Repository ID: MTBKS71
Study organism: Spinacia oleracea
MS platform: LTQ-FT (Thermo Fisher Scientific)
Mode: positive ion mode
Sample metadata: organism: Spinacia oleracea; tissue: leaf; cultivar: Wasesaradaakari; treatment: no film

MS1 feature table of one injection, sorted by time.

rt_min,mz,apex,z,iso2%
22.90,333.061,2.2e4,-,-
22.90,502.573,2.1e4,-,-
22.90,425.257,2.1e4,-,-
22.90,460.695,1.8e4,-,-
22.90,921.374,1.7e4,-,-
22.90,429.176,1.1e4,-,-
22.90,325.196,8.4e3,-,-
22.90,844.225,7.3e3,-,-
22.93,641.173,1.4e4,-,-
22.93,614.276,1.3e4,-,-
22.93,967.311,1.2e4,-,-
22.93,249.206,1.0e4,-,-
22.96,490.229,2.2e4,-,-
22.96,378.030,9.0e3,-,-
22.99,691.022,2.5e4,-,-
22.99,614.244,2.3e4,-,-
22.99,724.283,2.0e4,-,-
22.99,1381.992,1.5e4,-,-
22.99,921.351,1.5e4,-,-
22.99,1105.611,1.5e4,-,-
22.99,502.566,1.5e4,-,-
22.99,394.878,1.4e4,-,-
22.99,1212.019,1.3e4,-,-
22.99,522.249,1.2e4,-,-
22.99,1411.482,8.7e3,-,-
23.02,789.737,1.9e4,-,-
23.02,541.281,1.1e4,-,-
23.02,309.998,1.0e4,-,-
23.02,619.131,8.8e3,-,-
23.02,368.554,8.3e3,-,-
23.06,691.009,2.8e4,-,-
23.06,394.864,1.3e4,-,-
23.06,425.240,1.1e4,-,-
23.06,381.036,1.0e4,-,-
23.06,266.233,9.3e3,-,-
23.09,700.950,2.6e4,2,-
23.09,350.117,2.3e4,1,-
23.09,368.542,9.5e3,-,-
23.09,690.985,9.3e3,-,-
23.13,650.267,3.1e4,1,-
23.13,1120.737,8.1e3,-,-
23.16,614.234,2.5e4,-,-
23.16,552.813,2.2e4,-,-
23.16,789.721,2.0e4,-,-
23.16,921.335,1.6e4,-,-
23.16,1226.527,1.5e4,2,-
23.16,339.108,1.1e4,-,-
23.16,249.206,1.0e4,-,-
23.19,649.235,1.8e4,-,-
23.19,394.869,1.7e4,-,-
23.19,1091.496,1.6e4,-,-
23.19,1105.593,1.5e4,-,-
23.19,502.558,1.5e4,-,-
23.19,833.159,1.5e4,-,-
23.19,619.204,1.2e4,-,-
23.19,1441.495,1.2e4,1,-
23.19,308.001,1.2e4,-,-
23.19,855.198,1.1e4,-,-
23.19,860.174,9.9e3,-,-
23.23,425.243,1.4e4,-,-
23.23,368.546,1.1e4,-,-
23.26,1251.569,2.4e4,1,-
23.26,541.282,1.6e4,-,-
23.26,491.301,9.3e3,-,-
23.29,519.208,1.9e4,1,-
23.29,473.202,1.8e4,-,-
23.29,520.233,1.2e4,-,-
23.29,855.331,9.9e3,-,-
23.29,1089.406,9.4e3,-,-
23.32,743.168,1.3e4,-,-
23.36,540.948,2.8e4,-,-
23.36,694.163,1.8e4,1,-
23.36,805.295,8.0e3,-,-
23.39,1282.080,3.1e4,-,-
23.39,1069.343,2.9e4,1,-
23.39,1281.502,2.0e4,1,-
23.39,614.263,1.9e4,-,-
23.39,552.837,1.7e4,-,-
23.39,394.891,1.4e4,-,-
23.39,1299.578,1.2e4,1,-
23.39,973.466,1.2e4,1,-
23.39,249.206,7.8e3,-,-
23.43,695.365,3.1e4,1,-
23.43,1135.522,2.5e4,1,-
23.43,1119.525,2.2e4,1,-
23.43,519.333,2.1e4,-,-
23.43,308.001,1.2e4,-,-
23.43,841.424,1.2e4,-,-
23.43,394.875,1.1e4,-,-
23.43,579.209,8.6e3,-,-
23.43,425.268,8.1e3,-,-
23.43,378.030,7.8e3,-,-
23.46,236.184,2.7e4,-,-
23.46,949.265,2.3e4,1,-
23.46,635.256,1.1e4,-,-
23.46,266.233,7.6e3,-,-
23.50,769.402,2.2e4,-,-
23.50,552.823,1.8e4,-,-
23.50,381.036,1.3e4,-,-
23.53,933.311,2.1e4,-,-
23.53,484.186,1.8e4,-,-
23.53,1043.493,1.2e4,2,-
23.53,1075.435,1.2e4,-,-
23.56,591.209,2.0e4,-,-
23.59,691.030,2.4e4,-,-
23.59,614.252,2.2e4,-,-
23.59,626.246,2.0e4,-,-
23.59,789.744,1.7e4,-,-
23.59,1382.024,1.6e4,-,-
23.59,394.880,1.4e4,-,-
23.59,639.241,1.4e4,-,-
23.59,425.256,1.3e4,-,-
23.59,1105.631,1.3e4,-,-
23.59,853.314,1.1e4,1,-
23.59,368.556,9.6e3,-,-
23.62,350.117,2.6e4,-,-
23.62,495.332,1.8e4,-,-
23.62,249.206,9.9e3,-,-
23.62,1139.656,8.5e3,-,-
23.62,368.559,8.1e3,-,-
23.62,541.613,7.7e3,-,-
23.62,382.030,7.6e3,-,-
23.66,839.372,1.7e4,1,-
23.66,810.388,1.3e4,-,-
23.66,502.577,1.1e4,-,-
23.66,359.736,7.9e3,-,-
23.66,269.800,7.3e3,-,-
23.69,691.013,2.3e4,-,-
23.69,789.725,1.6e4,-,-
23.69,394.867,1.4e4,-,-
23.69,693.278,1.4e4,-,-
23.69,425.242,1.3e4,-,-
23.69,502.556,1.3e4,-,-
23.69,460.678,1.2e4,-,-
23.69,1105.596,1.2e4,-,-
23.69,921.337,1.1e4,-,-
23.72,1177.495,2.5e4,1,-
23.72,856.859,1.4e4,-,-
23.72,308.001,1.2e4,-,-
23.72,359.730,7.2e3,-,-
23.75,856.609,1.6e4,-,-
23.78,1123.682,1.9e4,-,-
23.78,965.258,9.1e3,-,-
23.81,269.138,3.0e4,-,-
23.81,950.445,2.0e4,2,-
23.81,1195.503,9.7e3,1,-
23.81,281.066,7.9e3,-,-
23.81,609.230,7.5e3,-,-
23.84,633.241,1.5e4,-,-
23.84,691.061,1.4e4,-,-
23.84,394.891,1.1e4,-,-
23.84,770.268,1.0e4,-,-
23.84,1039.469,1.0e4,-,-
23.84,677.283,9.4e3,-,-
23.84,502.590,8.4e3,-,-
23.84,1025.508,7.4e3,-,-
23.87,614.268,2.5e4,-,-
23.87,721.283,1.9e4,-,-
23.87,1105.659,1.3e4,-,-
23.87,552.848,1.3e4,-,-
23.87,614.277,1.1e4,-,-
23.87,425.271,9.6e3,-,-
23.87,789.782,8.2e3,-,-
23.91,521.094,2.8e4,-,-
23.91,1091.531,2.0e4,-,-
23.91,665.391,1.4e4,-,-
23.91,394.886,1.3e4,-,-
23.91,460.702,1.2e4,-,-
23.91,1155.285,1.2e4,1,-
23.91,368.564,9.1e3,-,-
23.91,797.434,8.1e3,-,-
23.91,378.030,7.3e3,-,-
23.94,308.124,2.3e4,-,-
23.94,955.461,2.0e4,2,-
23.94,1105.509,1.6e4,-,-
23.94,677.355,1.4e4,1,-
23.94,266.233,7.8e3,-,-
23.97,899.374,2.4e4,1,-
23.97,841.424,2.1e4,-,-
23.97,425.258,1.5e4,-,-
23.97,394.880,1.5e4,-,-
23.97,460.695,1.3e4,-,-
23.97,1177.494,1.3e4,1,-
23.97,368.554,1.2e4,-,-
23.97,598.216,1.1e4,-,-
24.00,236.184,2.7e4,-,-
24.00,1136.553,2.5e4,-,-
24.00,502.558,1.7e4,-,-
24.00,394.872,1.7e4,-,-
24.00,425.245,1.7e4,-,-
24.00,309.998,1.2e4,-,-
24.00,987.482,1.0e4,-,-
24.04,789.710,1.8e4,-,-
24.04,614.214,1.2e4,-,-
24.04,308.001,1.2e4,-,-
24.04,460.669,1.1e4,-,-
24.04,394.865,1.0e4,-,-
24.04,425.237,9.8e3,-,-
24.04,1185.297,8.7e3,-,-
24.04,817.165,7.3e3,-,-
